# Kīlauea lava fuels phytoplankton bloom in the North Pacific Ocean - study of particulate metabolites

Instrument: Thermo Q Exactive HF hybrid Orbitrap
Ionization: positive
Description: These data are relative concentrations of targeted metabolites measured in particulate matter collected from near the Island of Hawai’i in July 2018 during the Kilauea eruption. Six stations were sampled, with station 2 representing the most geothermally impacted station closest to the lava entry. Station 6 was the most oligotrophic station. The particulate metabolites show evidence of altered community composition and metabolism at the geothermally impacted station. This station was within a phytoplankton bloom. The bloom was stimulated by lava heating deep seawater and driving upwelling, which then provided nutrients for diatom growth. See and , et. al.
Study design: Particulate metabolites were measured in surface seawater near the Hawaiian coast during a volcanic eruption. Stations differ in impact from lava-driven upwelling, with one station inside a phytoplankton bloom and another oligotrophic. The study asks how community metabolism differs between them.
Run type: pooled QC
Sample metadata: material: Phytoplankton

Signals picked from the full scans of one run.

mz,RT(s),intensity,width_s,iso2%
245.990,37,5.1e6,3,-
179.981,37,5.0e6,3,-
317.467,37,4.3e6,3,-
313.947,37,4.3e6,3,-
325.455,37,4.2e6,3,-
173.023,37,4.2e6,3,-
260.002,37,4.1e6,3,-
305.958,37,4.0e6,3,-
230.976,37,3.9e6,3,-
306.957,37,3.8e6,3,-
180.013,37,3.6e6,3,-
177.016,37,3.5e6,3,-
195.959,37,3.5e6,3,-
197.992,37,3.2e6,3,-
385.424,37,3.1e6,3,-
314.946,37,3.1e6,3,-
318.465,37,3.1e6,3,-
386.423,37,3.1e6,2,-
127.479,37,2.7e6,3,-
373.916,37,2.7e6,3,-
168.505,37,2.6e6,3,-
234.482,37,2.6e6,3,-
184.531,37,2.6e6,3,-
311.458,37,2.6e6,3,-
246.989,37,2.3e6,2,-
178.996,37,2.3e6,2,-
136.484,37,2.2e6,3,-
446.392,37,2.2e6,2,-
393.413,37,2.2e6,2,-
191.521,37,2.2e6,3,-
149.008,37,2.1e6,3,-
238.965,37,2.1e6,2,-
253.979,37,2.1e6,2,-
492.363,37,2.1e6,2,-
111.533,37,2.1e6,3,-
322.935,37,2.1e6,3,-
190.504,37,1.9e6,3,-
303.469,37,1.8e6,2,-
337.930,37,1.8e6,3,-
146.975,37,1.7e6,3,-
265.487,37,1.6e6,3,-
321.936,37,1.6e6,2,-
312.457,37,1.6e6,2,-
257.999,37,1.6e6,3,-
356.923,37,1.6e6,3,-
367.400,37,1.5e6,2,-
221.958,37,1.5e6,2,-
377.936,37,1.5e6,2,-
213.969,37,1.5e6,3,-
235.481,37,1.5e6,3,-
378.934,37,1.5e6,2,-
161.515,37,1.4e6,3,-
424.897,37,1.3e6,3,-
243.501,37,1.3e6,3,-
181.979,37,1.2e6,3,-
426.894,37,1.2e6,3,-
323.934,37,1.2e6,2,-
155.980,37,1.2e6,3,-
338.912,37,1.2e6,3,-
219.468,37,1.2e6,2,-
177.948,37,1.1e6,4,-
365.927,37,1.1e6,2,-
231.993,37,1.1e6,2,-
432.937,37,9.8e5,3,-
263.934,37,9.8e5,3,-
139.487,37,9.5e5,3,-
260.988,37,8.5e5,2,-
255.009,37,7.0e5,3,-
221.008,38,1.5e7,3,17
340.945,38,2.2e6,3,-
229.958,38,1.8e7,2,-
316.978,38,8.0e6,4,31
251.940,38,4.1e6,2,-
228.924,38,3.3e6,2,-
332.955,38,2.6e6,4,-
293.962,38,2.1e6,4,-
236.072,38,1.9e6,2,-
309.939,38,1.4e6,4,-
141.007,39,2.1e7,3,-
182.033,39,1.7e7,3,-
159.017,39,1.6e7,2,48
184.031,39,7.9e6,2,-
136.001,39,3.1e6,2,-
256.821,41,3.1e7,3,-
314.779,41,1.9e7,3,-
372.738,41,1.4e7,3,-
316.776,41,1.2e7,3,-
430.697,41,1.2e7,2,-
374.735,41,1.2e7,2,-
312.782,41,1.2e7,3,-
432.694,41,1.1e7,2,-
141.006,41,8.0e6,3,46
292.785,41,7.4e6,2,73
490.652,41,7.3e6,2,-
370.741,41,7.2e6,3,-
488.656,41,7.1e6,2,-
182.033,41,6.8e6,3,45
350.744,41,6.6e6,2,85
434.691,41,5.8e6,2,-
376.732,41,5.1e6,2,-
428.700,41,5.1e6,2,-
548.611,41,4.7e6,2,-
492.649,41,4.6e6,2,-
110.009,41,4.6e6,15,-
234.826,41,4.3e6,2,-
290.788,41,4.2e6,2,-
606.569,41,4.1e6,2,-
410.699,41,4.1e6,2,-
408.702,41,4.0e6,2,-
318.774,41,3.8e6,3,-
546.614,41,3.7e6,2,-
550.607,41,3.6e6,2,-
260.815,41,3.5e6,3,-
526.617,41,3.4e6,2,-
608.566,41,3.2e6,2,-
468.658,41,3.0e6,2,-
232.829,41,3.0e6,2,-
348.747,41,3.0e6,2,-
354.738,41,2.9e6,2,-
604.572,41,2.8e6,2,-
528.613,41,2.8e6,3,-
466.661,41,2.8e6,2,-
524.619,41,2.6e6,3,-
486.658,41,2.5e6,2,-
117.991,41,2.4e6,3,-
470.655,41,2.3e6,2,-
412.696,41,2.3e6,2,-
330.754,41,2.3e6,3,-
236.823,41,2.3e6,2,-
388.712,41,2.3e6,3,-
176.868,41,2.3e6,2,-
275.853,41,2.2e6,2,-
217.894,41,2.2e6,2,-
664.529,41,2.1e6,3,-
666.525,41,2.1e6,2,-
448.668,41,2.0e6,2,-
782.443,41,2.0e6,2,-
446.671,41,2.0e6,2,-
174.871,41,2.0e6,3,-
130.017,41,1.9e6,19,-
215.897,41,1.9e6,3,-
390.709,41,1.8e6,3,-
436.688,41,1.8e6,2,-
308.762,41,1.8e6,2,-
296.779,41,1.8e6,2,-
506.627,41,1.8e6,2,-
584.575,41,1.8e6,3,-
274.792,41,1.7e6,3,-
366.720,41,1.7e6,2,-
157.939,41,1.7e6,3,-
332.751,41,1.7e6,2,-
406.705,41,1.7e6,4,-
784.439,41,1.6e6,3,-
368.717,41,1.6e6,3,-
700.493,41,1.6e6,3,-
426.676,41,1.6e6,2,-
504.629,41,1.6e6,2,-
610.561,41,1.6e6,3,-
273.856,41,1.5e6,2,-
494.646,41,1.5e6,2,-
552.603,41,1.5e6,3,-
200.962,41,1.5e6,3,-
586.571,41,1.5e6,3,-
424.678,41,1.5e6,3,-
780.446,41,1.5e6,2,-
668.522,41,1.4e6,3,-
530.610,41,1.4e6,3,-
250.804,41,1.4e6,2,-
564.584,41,1.4e6,3,-
175.949,41,1.4e6,2,-
662.533,41,1.4e6,3,-
484.635,41,1.3e6,3,-
542.593,41,1.3e6,3,-
277.850,41,1.3e6,3,-
310.759,41,1.2e6,3,-
248.807,41,1.2e6,2,-
306.765,41,1.2e6,2,-
544.617,41,1.2e6,4,-
378.729,41,1.2e6,3,-
192.881,41,1.2e6,2,-
386.716,41,1.1e6,3,-
482.638,41,1.1e6,5,-
159.936,41,1.1e6,3,-
252.837,41,1.1e6,6,-
194.878,41,1.1e6,3,-
177.946,41,1.0e6,3,-
450.666,41,1.0e6,4,-
119.988,41,1.0e6,3,-
464.664,41,9.4e5,3,-
596.600,41,9.4e5,3,-
391.719,41,9.2e5,2,-
190.848,41,9.2e5,3,-
544.589,41,8.9e5,2,-
192.845,41,8.6e5,8,-
178.865,41,8.0e5,6,-
219.891,41,7.5e5,7,-
250.840,41,7.3e5,2,-
112.007,41,7.2e5,14,-
151.035,42,3.4e7,13,14
254.824,42,2.4e7,3,-
